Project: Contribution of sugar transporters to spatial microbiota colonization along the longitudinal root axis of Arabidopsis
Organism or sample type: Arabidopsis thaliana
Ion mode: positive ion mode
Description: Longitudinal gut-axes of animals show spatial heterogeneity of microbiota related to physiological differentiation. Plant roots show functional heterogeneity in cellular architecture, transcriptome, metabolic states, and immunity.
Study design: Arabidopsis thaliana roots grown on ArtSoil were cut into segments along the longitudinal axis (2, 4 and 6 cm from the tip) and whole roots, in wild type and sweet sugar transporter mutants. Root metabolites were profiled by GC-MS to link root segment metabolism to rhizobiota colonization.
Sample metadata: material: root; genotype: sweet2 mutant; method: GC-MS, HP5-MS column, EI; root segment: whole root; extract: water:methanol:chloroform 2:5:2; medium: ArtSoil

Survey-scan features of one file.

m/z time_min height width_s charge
389.1 17.10 5.3e3 2 1
432.2 17.10 5.3e3 2 -
319.1 17.10 4.9e3 2 -
383.1 17.10 4.8e3 2 1
153.0 17.10 4.2e3 3 -
371.1 17.10 3.6e3 2 1
333.1 17.10 3.4e3 4 -
231.1 17.10 3.4e3 4 -
381.1 17.10 3.2e3 2 -
469.2 17.10 3.0e3 2 -
240.0 17.10 3.0e3 3 -
307.1 17.10 2.5e3 2 -
98.0 17.12 3.7e3 2 -
167.0 17.12 3.4e3 3 -
100.1 17.12 1.7e4 2 -
218.1 17.12 1.3e4 4 -
115.1 17.12 1.3e4 2 -
210.1 17.12 1.2e4 1 -
155.1 17.12 1.2e4 2 -
274.1 17.12 9.9e3 2 1
154.0 17.12 8.1e3 2 -
114.1 17.12 6.7e3 2 -
346.1 17.12 6.1e3 3 -
182.1 17.12 5.1e3 2 -
141.0 17.12 4.8e3 3 -
253.0 17.12 4.8e3 3 -
232.1 17.12 4.7e3 2 -
219.1 17.12 4.3e3 6 -
197.0 17.12 4.2e3 3 -
252.1 17.12 3.0e3 2 -
226.1 17.12 2.9e3 3 -
284.1 17.12 2.7e3 2 -
302.1 17.12 2.5e3 4 -
244.1 17.12 1.3e4 3 -
516.3 17.12 1.2e4 2 1
297.1 17.12 1.2e4 2 -
324.1 17.12 1.2e4 2 -
259.1 17.12 1.0e4 2 -
216.1 17.12 9.0e3 2 -
488.3 17.12 9.0e3 2 1
426.2 17.12 8.1e3 2 1
116.0 17.12 6.9e3 2 -
188.0 17.12 6.3e3 2 -
139.0 17.12 5.9e3 2 -
531.3 17.12 5.6e3 2 1
258.1 17.12 4.9e3 2 -
126.0 17.12 4.8e3 3 -
195.0 17.12 4.7e3 3 -
347.1 17.12 4.6e3 2 -
102.0 17.12 4.3e3 2 -
172.0 17.12 4.1e3 2 -
140.0 17.12 4.0e3 2 -
170.0 17.12 3.6e3 2 -
260.1 17.12 3.5e3 1 -
80.1 17.12 3.5e3 2 -
179.0 17.12 3.3e3 3 -
112.0 17.12 2.7e3 2 -
335.1 17.20 1.2e4 2 1
364.2 17.20 6.7e3 2 -
221.0 17.20 5.6e3 2 1
230.1 17.20 5.2e3 2 -
235.1 17.20 4.8e3 2 1
395.2 17.20 4.7e3 2 -
277.1 17.20 4.6e3 2 1
89.0 17.20 3.5e3 2 -
306.1 17.20 3.0e3 2 -
245.1 17.20 2.8e3 2 -
334.2 17.20 2.3e4 2 -
172.1 17.20 1.2e4 2 -
394.2 17.20 9.4e3 2 -
305.1 17.20 6.6e3 2 -
189.0 17.20 6.2e3 2 -
393.2 17.20 6.1e3 2 -
173.1 17.20 5.2e3 2 -
365.2 17.20 4.9e3 2 -
262.1 17.20 3.2e3 2 -
177.0 17.20 2.5e3 2 -
226.1 17.23 5.5e3 2 -
299.0 17.23 5.9e3 2 1
227.1 17.23 2.6e3 2 -
253.0 17.26 3.7e3 3 -
206.1 17.29 2.7e3 2 -
249.0 17.29 2.6e3 2 -
325.0 17.29 8.7e3 2 -
265.0 17.29 7.1e3 2 -
191.0 17.29 6.2e3 3 -
145.0 17.29 4.3e3 2 -
505.1 17.29 4.0e3 2 1
359.0 17.29 3.9e3 2 1
327.9 17.29 3.6e3 2 -
193.0 17.29 3.0e3 2 1
384.9 17.29 2.6e3 2 -
401.0 17.29 1.6e4 2 1
267.0 17.29 1.5e4 2 1
415.0 17.29 1.5e4 2 1
327.0 17.29 1.2e4 2 1
503.1 17.29 1.1e4 2 1
369.1 17.29 8.2e3 2 1
205.0 17.29 7.4e3 2 -
399.0 17.29 5.8e3 2 1
